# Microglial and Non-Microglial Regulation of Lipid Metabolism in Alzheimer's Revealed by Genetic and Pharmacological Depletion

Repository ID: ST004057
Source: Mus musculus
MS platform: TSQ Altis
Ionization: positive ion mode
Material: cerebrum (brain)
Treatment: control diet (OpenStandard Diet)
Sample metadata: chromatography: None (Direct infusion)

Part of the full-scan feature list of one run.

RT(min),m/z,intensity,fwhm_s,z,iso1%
0.77,852.7,3.5e5,4,-,-
0.77,531.3,3.1e5,21,-,-
0.77,589.3,3.1e5,20,-,-
0.77,939.6,3.0e5,270,-,-
0.77,546.4,2.8e5,21,-,-
0.77,661.3,2.8e5,13,-,-
0.77,657.4,2.8e5,261,-,-
0.78,751.5,6.9e5,304,-,-
0.78,897.5,4.3e5,13,-,-
0.78,716.6,4.0e5,302,-,-
0.78,573.5,3.9e5,20,-,-
0.78,718.9,3.2e5,16,-,-
0.78,574.5,3.0e5,20,-,-
0.78,978.4,2.8e5,21,-,-
0.80,711.5,7.3e5,309,-,-
0.80,526.1,5.7e5,20,-,-
0.80,914.1,5.6e5,7,-,-
0.80,532.3,5.1e5,20,-,-
0.80,544.3,3.5e5,19,-,-
0.80,863.6,3.2e5,285,-,-
0.80,880.7,3.0e5,258,-,-
0.80,505.2,2.9e5,20,1,54
0.82,730.6,8.4e5,346,-,-
0.82,579.3,5.2e5,19,-,-
0.82,535.3,4.4e5,20,-,-
0.82,600.2,3.9e5,14,-,-
0.82,728.5,3.6e5,268,-,-
0.82,706.5,3.5e5,262,-,-
0.82,543.2,3.2e5,20,-,-
0.82,872.6,3.1e5,8,-,-
0.82,916.3,2.9e5,12,-,-
0.83,525.1,9.8e5,20,-,-
0.83,572.5,5.0e5,20,-,-
0.83,515.3,3.4e5,20,-,-
0.83,677.2,3.3e5,272,-,-
0.83,851.9,3.1e5,11,-,-
0.83,893.5,3.1e5,17,-,-
0.83,944.5,2.8e5,258,-,-
0.85,729.5,4.1e5,271,-,-
0.85,896.4,3.7e5,17,-,-
0.85,551.3,3.4e5,20,1,57
0.85,875.6,3.1e5,16,-,-
0.85,878.3,3.0e5,261,-,-
0.85,603.2,2.9e5,12,-,-
0.85,931.8,2.9e5,262,-,-
0.85,974.5,2.8e5,289,-,-
0.85,990.8,2.8e5,13,-,-
0.87,781.6,1.5e6,287,-,-
0.87,826.3,5.2e5,263,-,-
0.87,867.6,3.4e5,301,-,-
0.87,993.4,2.9e5,17,-,-
0.87,998.2,2.9e5,262,-,-
0.89,717.5,4.7e5,260,-,-
0.89,727.5,4.4e5,9,-,-
0.89,721.6,4.2e5,13,-,-
0.89,897.8,4.0e5,8,-,-
0.89,912.6,3.7e5,313,-,-
0.89,929.6,3.5e5,307,-,-
0.89,895.5,3.5e5,311,-,-
0.89,545.4,3.5e5,16,-,-
0.89,918.4,3.0e5,21,1,89
0.89,906.0,2.9e5,7,1,78
0.89,972.3,2.8e5,265,-,-
0.89,989.0,2.8e5,255,-,-
0.90,690.5,3.7e5,13,-,-
0.90,559.4,3.6e5,21,-,-
0.90,894.9,3.2e5,259,-,-
0.90,550.4,3.1e5,20,-,-
0.90,575.4,3.1e5,21,-,-
0.90,902.2,3.0e5,16,-,-
0.90,655.4,3.0e5,271,-,-
0.90,933.8,2.9e5,265,-,-
0.90,938.5,2.9e5,19,-,-
0.90,563.5,2.8e5,14,-,-
0.92,751.0,6.1e5,17,-,-
0.92,899.6,5.6e5,286,-,-
0.92,870.6,4.7e5,273,-,-
0.92,732.9,4.2e5,250,-,-
0.92,857.6,4.0e5,304,-,-
0.92,878.8,3.9e5,252,-,-
0.92,882.5,3.5e5,260,-,-
0.92,595.3,3.4e5,20,-,-
0.92,647.4,3.3e5,271,-,-
0.92,702.5,3.1e5,5,-,-
0.92,860.9,3.0e5,7,-,-
0.92,903.8,3.0e5,263,1,88
0.92,881.6,3.0e5,262,-,-
0.92,925.7,2.9e5,14,-,-
0.92,994.2,2.9e5,16,-,-
0.94,502.3,6.1e5,20,-,-
0.94,864.8,3.4e5,9,1,70
0.94,933.2,3.4e5,13,-,-
0.94,550.9,3.0e5,12,-,-
0.94,605.4,3.0e5,263,-,-
0.94,956.7,2.9e5,323,-,-
0.94,964.4,2.8e5,276,-,-
0.94,927.4,2.8e5,257,-,-
0.95,823.3,5.5e5,249,-,-
0.95,517.3,3.9e5,19,1,54
0.95,951.6,3.3e5,256,-,-
0.95,903.5,3.2e5,278,-,-
0.95,869.9,3.0e5,9,-,-
0.95,983.6,3.0e5,266,1,87
0.95,979.4,3.0e5,265,1,91
0.95,969.4,2.9e5,20,-,-
0.95,893.8,2.9e5,263,-,-
0.95,686.6,2.8e5,274,-,-
0.97,687.3,3.6e5,267,-,-
0.97,719.4,3.4e5,255,-,-
0.97,600.6,3.3e5,247,-,-
0.97,615.4,3.1e5,264,-,-
0.97,661.2,3.1e5,245,-,-
0.97,985.7,3.1e5,254,1,96
0.97,942.3,3.0e5,266,1,79
0.97,916.7,3.0e5,274,-,-
0.97,944.1,3.0e5,253,-,-
0.97,945.0,2.9e5,265,-,-
0.97,971.0,2.9e5,267,-,-
0.97,663.5,2.9e5,271,-,-
0.97,905.6,2.9e5,262,-,-
0.97,922.6,2.8e5,260,-,-
0.99,828.5,7.3e5,20,-,-
0.99,748.8,6.0e5,248,-,-
0.99,508.2,3.8e5,21,-,-
0.99,538.3,3.7e5,20,-,-
0.99,946.4,3.6e5,255,1,82
0.99,651.5,3.6e5,307,-,-
0.99,689.1,3.5e5,269,-,-
0.99,599.9,3.5e5,9,-,-
0.99,925.5,3.2e5,272,-,-
0.99,921.2,3.0e5,275,-,-
0.99,633.4,3.0e5,266,-,-
0.99,702.6,2.9e5,251,-,-
0.99,936.2,2.8e5,259,-,-
1.00,744.6,4.4e5,268,-,-
1.00,727.6,4.3e5,287,-,-
1.00,853.1,3.5e5,248,-,-
1.00,645.5,3.5e5,312,-,-
1.00,729.1,3.2e5,249,-,-
1.00,906.8,3.1e5,261,-,-
1.00,911.6,2.9e5,287,-,-
1.00,895.9,2.9e5,252,-,-
1.00,873.9,2.8e5,266,-,-
5.02,896.8,3.3e5,252,-,-
5.02,887.6,3.2e5,296,-,-
5.04,707.6,4.3e5,289,-,-
5.05,603.7,4.4e5,12,-,-
5.05,914.1,4.0e5,248,-,-
5.06,864.6,4.3e5,281,-,-
5.08,885.6,4.1e5,318,-,-
5.09,827.5,4.6e5,262,-,-
5.09,869.6,3.7e5,276,-,-
5.09,942.8,3.5e5,262,-,-
5.09,918.6,3.3e5,10,-,-
5.09,976.5,2.9e5,270,-,-
5.09,627.4,2.9e5,294,-,-
5.10,603.0,3.6e5,6,-,-
5.10,901.3,2.8e5,259,-,-
5.12,720.5,3.4e5,271,-,-
5.14,914.0,6.0e5,6,-,-
5.14,719.7,3.5e5,277,-,-
5.14,910.7,3.5e5,271,-,-
5.14,917.7,2.8e5,306,-,-
5.16,896.4,3.8e5,27,-,-
5.16,888.6,3.5e5,270,-,-
5.16,988.4,2.8e5,277,-,-
5.17,982.6,3.4e5,28,-,-
5.17,930.5,2.8e5,256,-,-
5.18,902.7,3.1e5,281,-,-
5.18,921.7,3.0e5,283,-,-
5.18,922.4,2.8e5,38,-,-
5.20,926.7,3.2e5,286,-,-
5.21,746.4,1.3e6,285,-,-
5.21,750.9,6.1e5,4,-,-
5.21,886.6,4.1e5,309,-,-
5.21,866.8,3.5e5,13,-,-
5.21,893.4,3.2e5,7,-,-
5.21,604.4,3.0e5,278,-,-
5.21,934.8,3.0e5,36,1,93
5.21,877.9,2.8e5,11,-,-
5.22,900.6,4.9e5,685,-,-
5.22,676.9,3.4e5,7,-,-
5.22,915.3,2.9e5,7,-,-
5.22,881.8,2.8e5,7,-,-
5.24,829.6,5.8e5,289,-,-
5.25,687.6,3.3e5,7,-,-
5.25,884.8,3.1e5,6,-,-
5.25,927.7,3.0e5,284,-,-
5.26,667.1,2.8e5,6,-,-
5.26,936.7,2.8e5,278,-,-
5.28,868.5,4.3e5,298,-,-
5.29,882.6,4.1e5,16,-,-
5.29,717.6,4.0e5,63,-,-
5.30,855.6,5.4e5,341,-,-
5.30,691.4,4.4e5,307,-,-
5.30,719.2,3.2e5,12,-,-
5.30,728.4,3.2e5,16,-,-
5.30,690.2,3.1e5,22,-,-
5.30,689.4,2.9e5,7,-,-
5.32,748.8,7.2e5,14,-,-
5.32,876.6,4.2e5,305,-,-
5.32,919.6,3.1e5,49,-,-
5.32,912.1,2.9e5,33,-,-
5.32,881.3,2.9e5,22,-,-
5.33,824.6,6.0e5,312,-,-
5.33,603.4,4.6e5,40,-,-
5.33,896.8,4.0e5,13,-,-
5.33,920.6,3.3e5,293,-,-
5.33,883.6,3.2e5,291,-,-
5.33,604.5,3.1e5,21,-,-
5.33,928.5,3.0e5,291,-,-
5.33,894.5,3.0e5,287,-,-
5.34,878.6,3.9e5,42,-,-
5.34,968.7,3.1e5,15,-,-
5.34,605.5,2.8e5,47,-,-
5.36,978.8,2.8e5,270,1,80
5.36,902.1,2.8e5,13,-,-
5.37,858.6,4.0e5,295,-,-
5.37,882.8,3.9e5,15,-,-
5.37,859.6,3.6e5,313,-,-
5.37,890.8,3.2e5,23,-,-
5.37,600.3,3.0e5,274,-,-
5.38,853.6,4.4e5,372,-,-
5.38,896.0,4.0e5,8,-,-
5.38,874.6,3.2e5,25,1,84
5.40,677.3,3.2e5,15,-,-
5.40,866.0,3.0e5,22,-,-
5.40,942.3,2.8e5,4,-,-
5.41,846.2,4.6e5,10,-,-
5.41,687.3,3.3e5,23,-,-
5.41,893.8,2.9e5,10,-,-
5.41,970.5,2.9e5,31,-,-
5.42,827.6,4.9e5,32,-,-
5.42,897.6,4.0e5,23,-,-
5.42,688.9,3.6e5,10,-,-
5.42,712.8,3.5e5,10,-,-
5.42,940.6,3.0e5,26,-,-
5.42,873.5,2.9e5,304,-,-
5.44,882.4,4.2e5,42,-,-
5.44,899.3,3.8e5,6,-,-
5.44,951.5,3.4e5,37,-,-
5.44,938.7,3.4e5,10,-,-
5.44,877.9,3.1e5,6,-,-
5.45,744.7,3.9e5,5,-,-
5.45,900.0,3.2e5,7,-,-
5.45,941.5,3.2e5,11,-,-
5.45,965.3,2.8e5,18,-,-
5.45,958.6,2.8e5,22,-,-
5.48,888.6,3.9e5,56,-,-
5.48,942.8,3.2e5,10,-,-
5.49,728.7,2.9e5,22,-,-
5.50,916.4,3.2e5,33,-,-
5.50,912.9,3.0e5,10,-,-
5.50,976.7,2.8e5,10,-,-
5.50,968.1,2.8e5,30,-,-
5.52,726.8,3.8e5,13,-,-
5.52,879.6,3.4e5,298,-,-
5.52,930.8,3.1e5,14,1,84
5.52,911.2,3.0e5,13,-,-
5.52,874.0,2.9e5,17,-,-
5.53,913.7,6.3e5,320,-,-
5.53,899.6,4.8e5,10,-,-
5.53,910.5,3.6e5,30,-,-
5.53,729.7,3.1e5,15,-,-
5.53,978.4,2.8e5,55,-,-
5.54,751.8,4.9e5,4,-,-
5.54,931.4,2.8e5,321,-,-
5.56,750.9,5.5e5,8,-,-
5.56,601.6,3.9e5,8,-,-
5.56,863.1,3.1e5,5,1,69
5.56,720.3,2.8e5,20,-,-
5.56,717.9,2.8e5,9,-,-
5.56,910.2,2.8e5,15,-,-
5.58,947.7,3.2e5,19,-,-
5.58,946.7,3.0e5,42,-,-
5.60,852.6,5.1e5,310,-,-
5.60,745.5,4.7e5,311,-,-
5.60,877.1,3.0e5,18,-,-
5.60,637.2,2.8e5,13,-,-
5.61,721.5,3.2e5,28,-,-
5.61,980.2,3.0e5,26,-,-
5.62,894.4,3.0e5,14,-,-
5.62,883.3,2.8e5,18,-,-
5.64,731.7,5.2e5,5,-,-
5.64,890.2,3.5e5,5,-,-
5.64,971.7,2.9e5,23,-,-
5.65,690.1,3.0e5,18,-,-
5.65,880.1,2.9e5,22,-,-
5.66,707.4,4.4e5,14,-,-
5.68,733.8,4.3e5,4,-,-
5.68,730.3,4.1e5,6,-,-
5.68,729.5,3.8e5,64,-,-
5.68,715.5,3.1e5,47,-,-
5.68,901.6,3.0e5,39,-,-
5.68,892.1,2.9e5,22,-,-
5.68,970.8,2.8e5,5,-,-
5.68,896.0,2.8e5,10,-,-
5.69,908.2,3.2e5,9,-,-
5.69,920.9,2.9e5,5,-,-
5.69,609.5,2.8e5,20,1,64
5.70,909.6,3.2e5,28,-,-
5.70,867.8,2.9e5,14,-,-
5.72,894.7,3.6e5,5,-,-
5.72,930.4,2.8e5,12,-,-
5.73,822.6,8.8e5,317,-,-
5.73,748.9,8.8e5,7,-,-
5.73,687.6,3.6e5,10,-,-
5.73,629.7,3.3e5,7,-,-
5.74,916.7,3.1e5,32,-,-
5.74,911.3,2.8e5,22,-,-
5.74,937.7,2.8e5,28,-,-
5.76,719.6,3.1e5,11,-,-
5.76,950.8,2.9e5,27,-,-
5.77,829.1,4.3e5,6,-,-
5.77,707.1,3.6e5,22,-,-
5.80,869.6,4.6e5,67,-,-
5.80,877.5,3.4e5,59,-,-
5.81,865.6,3.9e5,13,-,-
5.82,711.1,8.9e5,6,-,-
5.82,827.5,4.7e5,34,-,-
5.82,707.7,4.1e5,9,-,-
5.82,882.7,3.4e5,7,-,-
5.82,963.0,3.1e5,30,-,-
5.84,727.5,3.5e5,10,-,-
5.84,918.7,3.3e5,46,-,-
5.84,615.6,2.8e5,28,-,-
5.85,947.5,2.8e5,17,-,-
5.86,728.3,3.2e5,27,-,-
5.88,974.8,2.8e5,43,-,-
5.89,868.6,4.5e5,38,-,-
5.89,901.7,3.0e5,13,-,-
5.91,704.7,3.3e5,9,-,-
5.91,896.9,3.1e5,5,-,-
5.91,994.5,3.0e5,47,-,-
5.91,929.8,2.9e5,18,-,-
5.93,689.0,3.7e5,10,-,-
5.95,603.8,3.1e5,8,-,-
5.95,995.6,2.8e5,23,-,-
5.95,879.1,2.8e5,14,-,-
5.96,903.6,3.5e5,32,-,-
5.97,891.6,3.0e5,21,-,-
5.99,751.6,7.7e5,67,-,-
5.99,980.6,2.9e5,30,-,-
5.99,946.8,2.9e5,22,-,-
5.99,645.8,2.9e5,19,-,-
5.99,928.5,2.8e5,19,-,-
6.00,910.6,3.6e5,26,-,-
6.00,926.9,2.8e5,22,-,-
6.01,744.6,4.4e5,203,-,-
6.01,863.6,4.4e5,50,-,-
6.01,733.2,3.8e5,10,-,-
6.01,908.2,3.5e5,22,1,83
6.01,874.5,3.5e5,72,-,-
6.01,717.2,3.2e5,10,-,-
6.01,998.2,2.9e5,7,-,-
6.03,648.5,3.0e5,70,-,-
6.03,964.7,2.8e5,20,1,66
6.04,915.0,4.8e5,16,-,-
6.04,876.8,3.5e5,17,-,-
6.04,894.5,3.3e5,10,-,-
6.04,924.5,3.0e5,22,-,-
6.04,621.1,2.8e5,14,-,-
6.05,940.4,3.1e5,18,-,-
6.05,922.7,2.9e5,6,-,-
6.05,916.7,2.8e5,18,-,-
6.05,654.8,2.8e5,6,-,-
6.07,866.6,4.0e5,51,-,-
6.07,966.5,3.1e5,352,-,-
6.07,983.4,2.9e5,14,-,-
6.08,713.4,3.1e5,45,-,-
6.08,970.7,2.8e5,19,-,-
6.08,950.4,2.8e5,21,-,-
6.09,647.5,3.9e5,370,-,-
6.11,911.8,3.3e5,19,-,-
6.12,898.8,4.3e5,11,-,-
6.12,716.6,4.0e5,38,-,-
6.12,714.5,3.0e5,370,-,-
6.12,978.4,2.9e5,23,-,-
6.12,931.7,2.9e5,28,-,-
6.12,959.4,2.8e5,24,-,-
6.13,864.6,4.8e5,237,-,-
6.13,896.1,3.6e5,15,-,-
6.13,890.6,3.4e5,63,-,-
6.13,981.1,3.3e5,25,-,-
6.13,889.6,3.2e5,51,-,-
6.13,927.8,3.0e5,32,-,-
6.13,702.5,2.8e5,64,-,-
6.15,828.5,8.0e5,320,-,-
6.15,691.3,4.8e5,55,-,-
6.15,859.6,4.2e5,222,-,-
6.15,892.6,3.9e5,202,1,78
6.15,651.5,3.9e5,40,-,-
6.15,876.2,3.3e5,10,-,-
6.15,904.4,2.9e5,7,-,-
6.15,939.1,2.9e5,20,1,78
6.15,980.6,2.8e5,10,-,-
6.16,721.5,3.7e5,32,-,-
6.16,718.6,3.7e5,26,-,-
6.16,891.1,2.8e5,11,-,-
6.17,886.6,4.0e5,77,-,-
